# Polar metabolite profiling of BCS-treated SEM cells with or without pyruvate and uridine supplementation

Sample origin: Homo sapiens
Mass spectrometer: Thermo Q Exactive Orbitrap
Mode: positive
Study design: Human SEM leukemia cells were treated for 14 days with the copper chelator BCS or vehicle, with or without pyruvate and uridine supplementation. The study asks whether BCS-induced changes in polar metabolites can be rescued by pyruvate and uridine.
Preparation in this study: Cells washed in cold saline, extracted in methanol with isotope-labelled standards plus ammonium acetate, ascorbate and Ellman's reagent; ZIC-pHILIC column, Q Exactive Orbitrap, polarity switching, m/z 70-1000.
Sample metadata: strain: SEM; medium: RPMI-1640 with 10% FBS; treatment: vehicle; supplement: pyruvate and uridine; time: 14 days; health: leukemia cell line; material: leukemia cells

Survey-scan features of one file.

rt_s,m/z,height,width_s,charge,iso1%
500,129.018,3.0e5,9,-,-
500,189.039,3.0e5,10,-,-
500,450.045,2.8e5,12,-,-
500,227.102,2.7e5,12,-,-
500,181.037,2.6e5,13,-,-
500,503.049,2.5e5,10,-,-
500,215.066,2.5e5,10,-,-
500,721.049,2.5e5,10,-,-
500,183.086,2.5e5,7,-,-
500,157.013,2.5e5,10,-,-
500,395.044,2.4e5,12,-,-
500,233.026,2.4e5,12,-,-
500,195.061,2.3e5,13,-,-
500,168.076,2.3e5,10,-,-
500,162.039,2.1e5,12,-,-
500,495.061,2.0e5,10,-,-
500,278.086,1.9e5,22,-,-
500,244.081,1.8e5,10,-,-
500,245.112,1.8e5,13,-,-
500,207.060,1.6e5,13,-,-
500,658.061,1.6e5,10,-,-
500,289.031,1.5e5,10,-,-
500,79.228,1.5e5,12,-,-
500,182.027,1.5e5,54,-,-
500,296.096,1.4e5,21,-,-
500,189.050,1.4e5,9,-,-
500,240.071,1.4e5,10,-,-
500,140.034,1.4e5,9,-,-
500,297.068,1.4e5,9,-,-
500,289.039,1.3e5,12,-,-
500,128.045,1.3e5,15,-,-
500,118.050,1.2e5,18,-,-
500,383.091,1.2e5,16,-,-
500,79.007,1.2e5,6,-,-
500,79.450,1.1e5,12,-,-
500,130.061,1.1e5,19,-,-
500,552.058,1.1e5,9,-,-
500,230.045,1.1e5,12,-,-
500,201.050,1.0e5,9,-,-
500,118.013,1.0e5,6,-,-
500,100.039,1.0e5,13,-,-
500,89.107,9.8e4,32,-,-
500,168.069,9.8e4,41,-,-
500,270.117,9.4e4,18,-,-
500,397.041,9.3e4,10,-,-
500,160.060,8.7e4,15,-,-
500,550.062,8.5e4,10,-,-
500,134.018,7.4e4,18,-,-
500,251.987,7.0e4,14,-,-
500,264.079,6.5e4,7,-,-
500,313.174,5.4e4,78,-,-
502,391.051,5.3e5,12,-,-
502,250.091,5.2e5,59,1,20
502,248.016,4.4e5,13,-,-
502,84.044,4.1e5,18,-,-
502,247.042,3.3e5,15,-,-
502,236.013,3.3e5,24,-,-
502,176.055,3.1e5,10,-,-
502,235.092,3.0e5,10,-,-
502,230.005,2.8e5,19,-,-
502,294.081,2.5e5,21,-,-
502,389.054,2.4e5,10,-,-
502,158.044,1.8e5,9,-,-
502,276.070,1.8e5,27,-,-
502,162.076,1.6e5,30,-,-
502,234.096,1.5e5,18,-,-
502,138.055,1.4e5,15,-,-
502,142.050,1.2e5,18,-,-
502,662.055,1.2e5,12,-,-
502,305.057,1.2e5,9,-,-
502,268.102,1.1e5,20,-,-
502,322.075,1.1e5,32,-,-
502,301.076,1.1e5,16,-,-
502,216.086,1.1e5,30,-,-
502,239.065,1.0e5,13,-,-
502,184.073,9.4e4,16,-,-
502,414.043,9.2e4,9,-,-
502,203.052,8.5e4,6,-,-
502,316.062,8.5e4,15,-,-
502,143.045,8.1e4,19,-,-
502,271.042,8.0e4,9,-,-
502,220.081,7.6e4,27,-,-
502,384.148,7.6e4,7,-,-
502,273.070,7.4e4,8,-,-
502,276.194,7.3e4,21,-,-
502,139.075,7.0e4,17,-,-
502,364.066,6.8e4,6,-,-
502,303.067,6.4e4,9,-,-
502,101.071,5.8e4,36,-,-
502,233.112,5.7e4,51,-,-
503,90.055,4.1e5,10,-,-
503,246.000,2.7e5,29,-,-
503,399.086,1.6e5,16,-,-
503,406.129,1.5e5,11,-,-
503,147.076,1.4e5,21,-,-
503,194.102,1.4e5,35,-,-
503,212.105,1.1e5,13,-,-
503,433.089,9.2e4,20,-,-
503,304.064,8.8e4,10,-,-
503,137.071,8.7e4,23,-,-
503,472.237,7.4e4,18,-,-
503,327.077,5.9e4,15,-,-
503,219.056,5.1e4,48,-,-
505,293.097,3.3e5,15,-,-
505,259.092,3.3e5,12,-,-
505,166.090,1.8e5,26,-,-
505,415.026,1.1e5,11,-,-
505,229.081,1.0e5,35,-,-
505,432.053,9.0e4,26,-,-
505,262.091,8.9e4,22,-,-
505,156.072,8.0e4,8,-,-
505,153.090,8.0e4,42,-,-
505,171.076,7.7e4,14,-,-
505,362.064,7.3e4,6,-,-
505,431.069,6.3e4,6,-,-
506,148.096,2.7e5,14,-,-
506,134.081,2.3e5,17,-,-
506,265.102,2.2e5,6,-,-
506,277.102,2.0e5,21,-,-
506,409.075,1.9e5,11,-,-
506,321.091,1.7e5,11,-,-
506,263.086,1.1e5,11,-,-
506,230.113,1.1e5,14,-,-
506,382.076,1.0e5,14,-,-
506,266.087,9.0e4,22,-,-
506,415.078,7.2e4,45,-,-
506,221.112,5.3e4,15,-,-
508,192.086,2.3e5,12,-,-
508,174.087,7.3e4,11,-,-
508,405.060,6.3e4,9,-,-
508,284.196,5.8e4,18,-,-
509,258.109,3.7e5,12,-,-
509,302.097,1.8e5,14,-,-
509,146.081,1.3e5,20,-,-
511,261.120,4.2e4,11,-,-
513,231.097,5.7e5,20,1,11
513,666.128,3.1e5,9,1,25
513,314.083,2.3e5,9,-,-
513,123.988,1.9e5,14,-,-
513,322.105,1.2e5,12,-,-
513,347.056,5.3e4,18,-,-
513,688.106,5.2e4,9,-,-
513,275.134,4.9e4,20,-,-
514,178.071,5.3e5,11,-,-
514,185.963,1.5e5,15,-,-
514,143.995,6.1e4,11,-,-
514,581.990,5.0e4,11,-,-
516,247.139,3.7e5,14,1,12
516,164.067,8.9e4,29,-,-
517,219.097,3.2e5,12,-,-
517,346.122,6.2e4,8,-,-
519,205.118,1.8e5,11,-,-
519,191.102,1.6e5,11,-,-
519,167.081,1.5e5,14,-,-
519,185.055,1.5e5,11,-,-
519,225.048,1.3e5,9,-,-
519,327.102,1.2e5,11,-,-
519,319.062,1.2e5,30,-,-
519,187.107,9.7e4,11,-,-
519,344.106,6.8e4,9,-,-
519,131.162,5.8e4,35,-,-
519,329.117,5.3e4,9,-,-
519,167.045,5.0e4,12,-,-
520,332.093,1.7e5,12,-,-
520,311.107,1.6e5,12,-,-
520,274.091,1.3e5,21,-,-
520,581.006,6.8e4,11,-,-
520,240.107,5.0e4,21,-,-
520,212.164,4.8e4,29,-,-
520,166.086,4.3e4,21,-,-
522,310.112,2.2e5,15,-,-
522,124.072,1.6e5,12,-,-
522,196.063,1.5e5,11,-,-
522,255.008,8.1e4,24,-,-
522,358.195,5.7e4,8,-,-
522,162.997,5.2e4,15,-,-
522,326.252,4.1e4,20,-,-
522,127.080,4.0e4,6,-,-
522,109.101,3.9e4,18,-,-
522,449.335,3.9e4,8,-,-
523,88.112,1.6e5,17,-,-
523,165.079,1.3e5,15,-,-
523,292.102,9.4e4,17,-,-
523,293.010,9.4e4,10,-,-
523,582.986,7.2e4,14,-,-
523,174.997,7.2e4,32,-,-
525,132.059,4.0e5,10,-,-
525,128.143,3.9e5,147,-,-
525,203.102,1.6e5,17,-,-
525,211.018,9.2e4,13,-,-
525,179.037,7.6e4,8,-,-
525,239.128,7.1e4,32,-,-
525,178.058,7.0e4,10,-,-
525,434.332,6.6e4,29,-,-
525,323.107,6.3e4,12,-,-
525,300.200,5.8e4,35,-,-
525,142.122,5.5e4,21,-,-
525,107.070,5.4e4,18,-,-
525,159.112,5.1e4,26,-,-
525,236.997,5.0e4,26,-,-
525,171.101,4.7e4,21,-,-
525,152.070,4.1e4,13,-,-
526,196.073,1.7e5,26,-,-
526,444.377,1.1e5,33,-,-
526,328.112,9.4e4,12,-,-
526,117.075,8.0e4,7,-,-
526,322.122,7.9e4,9,-,-
526,461.357,7.3e4,32,-,-
526,82.052,5.8e4,9,-,-
526,339.101,5.5e4,10,-,-
528,164.091,5.5e5,18,-,-
528,157.073,1.9e5,12,-,-
528,167.092,1.3e5,12,-,-
528,187.070,1.2e5,9,-,-
528,401.212,9.5e4,20,-,-
528,168.123,7.0e4,35,-,-
528,100.055,6.8e4,9,-,-
528,191.127,6.1e4,36,-,-
528,89.067,5.6e4,7,-,-
528,141.091,5.0e4,24,-,-
528,431.381,4.9e4,24,-,-
528,377.164,4.2e4,24,-,-
529,176.091,3.0e5,12,-,-
529,177.159,1.5e5,36,-,-
529,73.065,7.2e4,32,-,-
529,95.060,6.9e4,19,-,-
529,176.139,6.8e4,21,-,-
529,317.180,6.6e4,10,-,-
529,370.194,6.4e4,12,-,-
529,152.128,5.2e4,27,-,-
529,188.128,4.8e4,30,-,-
529,172.169,4.7e4,20,-,-
529,177.148,4.3e4,23,-,-
531,371.040,1.8e5,12,-,-
531,343.151,1.6e5,13,-,-
531,95.101,1.3e5,16,-,-
531,409.087,9.8e4,30,-,-
531,167.106,9.7e4,24,-,-
531,377.048,7.6e4,9,-,-
531,537.165,6.7e4,19,-,-
531,97.991,5.7e4,23,-,-
531,158.117,5.5e4,27,-,-
531,138.091,4.9e4,35,-,-
531,400.241,4.8e4,10,-,-
532,124.999,2.7e5,6,-,-
532,133.073,2.2e5,12,-,-
532,184.180,7.2e4,30,-,-
532,237.169,7.1e4,41,-,-
532,79.021,6.8e4,35,-,-
532,262.033,6.0e4,9,-,-
532,228.231,5.6e4,32,-,-
532,120.043,5.3e4,6,-,-
532,293.195,5.0e4,27,-,-
532,123.091,4.8e4,24,-,-
532,388.252,4.0e4,9,-,-
534,135.095,2.1e5,12,-,-
534,123.040,1.8e5,29,-,-
534,358.070,1.7e5,10,-,-
534,132.081,1.7e5,10,-,-
534,284.105,1.5e5,6,-,-
534,362.082,1.3e5,7,-,-
534,296.064,9.6e4,6,-,-
534,332.146,7.8e4,13,-,-
534,118.122,6.9e4,35,-,-
534,366.130,6.6e4,12,-,-
535,175.072,3.4e5,9,1,16
535,294.108,2.9e5,9,-,-
535,251.123,2.7e5,15,-,-
535,297.091,1.7e5,6,-,-
535,132.105,1.3e5,16,-,-
535,176.080,9.5e4,6,-,-
535,141.065,5.1e4,22,-,-
537,184.073,5.6e5,12,-,-
537,450.102,5.3e5,6,-,-
537,259.107,4.0e5,10,-,-
537,281.096,2.9e5,9,-,-
537,134.081,2.0e5,18,-,-
537,98.984,1.8e5,7,-,-
537,159.051,1.7e5,4,-,-
537,86.096,1.6e5,13,-,-
537,290.134,1.4e5,10,-,-
537,277.102,1.2e5,19,-,-
537,120.044,9.1e4,12,-,-
537,169.085,7.4e4,21,-,-
537,101.016,7.4e4,10,-,-
537,110.289,6.1e4,7,-,-
538,173.055,4.0e5,18,-,-
538,214.032,3.2e5,9,-,-
538,416.057,3.0e5,6,-,-
538,338.084,2.8e5,21,-,-
538,83.060,2.7e5,138,-,-
538,273.018,2.6e5,13,-,-
538,297.056,2.3e5,12,-,-
538,400.014,2.2e5,15,-,-
538,633.063,1.9e5,13,-,-
538,84.043,1.6e5,13,-,-
538,319.061,1.6e5,9,-,-
538,71.073,1.5e5,9,-,-
538,117.075,1.4e5,12,-,-
538,230.078,1.4e5,9,-,-
538,417.042,1.4e5,7,-,-
538,415.061,1.4e5,18,-,-
538,150.026,1.4e5,98,-,-
538,296.096,1.2e5,19,-,-
538,331.000,1.2e5,126,-,-
538,439.032,1.1e5,16,-,-
538,309.128,1.1e5,10,-,-
538,427.098,1.0e5,15,-,-
538,131.081,8.7e4,7,-,-
538,166.062,7.5e4,6,-,-
538,200.128,6.8e4,36,-,-
540,204.043,5.0e5,22,-,-
540,190.034,4.1e5,18,-,-
540,266.086,2.7e5,9,-,-
540,398.014,2.7e5,34,-,-
540,611.080,2.6e5,15,-,-
540,155.045,2.5e5,10,-,-
540,399.031,2.4e5,18,-,-
540,146.980,2.0e5,44,-,-
540,322.075,2.0e5,22,-,-
540,305.057,1.5e5,32,-,-
540,758.071,1.4e5,13,-,-
540,293.040,1.3e5,10,-,-
540,127.020,1.3e5,12,-,-
540,101.016,1.3e5,16,-,-
540,126.026,1.3e5,12,-,-
540,449.049,1.1e5,10,-,-
540,227.102,9.8e4,24,-,-
540,314.107,9.8e4,12,-,-
540,419.108,9.2e4,13,-,-
540,245.065,7.6e4,10,-,-
540,83.270,6.6e4,18,-,-
541,666.127,5.1e5,10,1,33
541,144.982,5.1e5,76,-,-
541,523.046,4.1e5,12,-,-
541,398.030,4.1e5,12,-,-
541,376.049,4.1e5,9,-,-
541,293.097,3.9e5,21,-,-
541,333.568,2.6e5,7,-,-
541,128.034,2.5e5,21,-,-
541,214.995,2.0e5,24,-,-
541,377.986,1.7e5,7,-,-
541,144.040,1.7e5,6,-,-
541,430.106,1.7e5,9,-,-
541,861.105,1.5e5,10,-,-
541,476.068,1.5e5,12,-,-
541,335.014,1.1e5,10,-,-
541,366.065,9.9e4,13,-,-
541,562.098,8.7e4,9,-,-
541,307.064,8.4e4,10,-,-
541,91.053,6.6e4,16,-,-
541,96.044,6.4e4,42,-,-
541,121.086,6.3e4,42,-,-
541,230.065,5.1e4,12,-,-
542,156.029,4.9e5,16,-,-
542,773.068,4.9e5,12,-,-
542,167.048,3.9e5,13,-,-
542,626.074,3.4e5,7,-,-
542,146.044,3.0e5,19,-,-
542,218.065,2.8e5,15,-,-
542,108.011,2.7e5,12,-,-
542,176.055,2.3e5,15,-,-
542,143.048,1.9e5,13,-,-
542,751.084,1.6e5,7,-,-
542,263.075,1.6e5,12,-,-
542,294.081,1.6e5,19,-,-
542,268.102,1.3e5,16,-,-
542,164.055,1.1e5,7,-,-
542,433.106,1.0e5,13,-,-
542,648.056,7.4e4,7,-,-
542,180.086,6.3e4,19,-,-
542,142.049,5.3e4,6,-,-
544,363.060,3.5e5,29,-,-
544,208.045,3.2e5,19,-,-
544,275.087,3.0e5,18,-,-
544,387.034,3.0e5,9,2,31
544,736.095,2.1e5,12,-,-
544,405.207,1.7e5,12,-,-
544,380.086,1.5e5,18,-,-
544,775.065,1.4e5,12,-,-
544,284.096,1.4e5,13,-,-
544,449.035,1.2e5,13,-,-
544,303.081,1.1e5,16,-,-
544,370.084,1.0e5,9,-,-
544,238.009,9.1e4,9,-,-
544,358.055,8.0e4,9,-,-
544,139.018,7.8e4,37,-,-
544,222.097,7.4e4,9,-,-
545,111.007,6.1e5,15,-,-
545,414.058,5.5e5,18,-,-
545,206.065,4.6e5,19,-,-
545,97.028,2.8e5,10,-,-
545,168.011,2.6e5,15,-,-
545,115.039,2.0e5,15,-,-
545,500.053,1.9e5,15,-,-
545,485.073,1.9e5,16,-,-
545,195.052,1.7e5,9,-,-
545,274.103,1.4e5,18,-,-
545,158.044,1.3e5,13,-,-
545,376.066,1.2e5,13,-,-
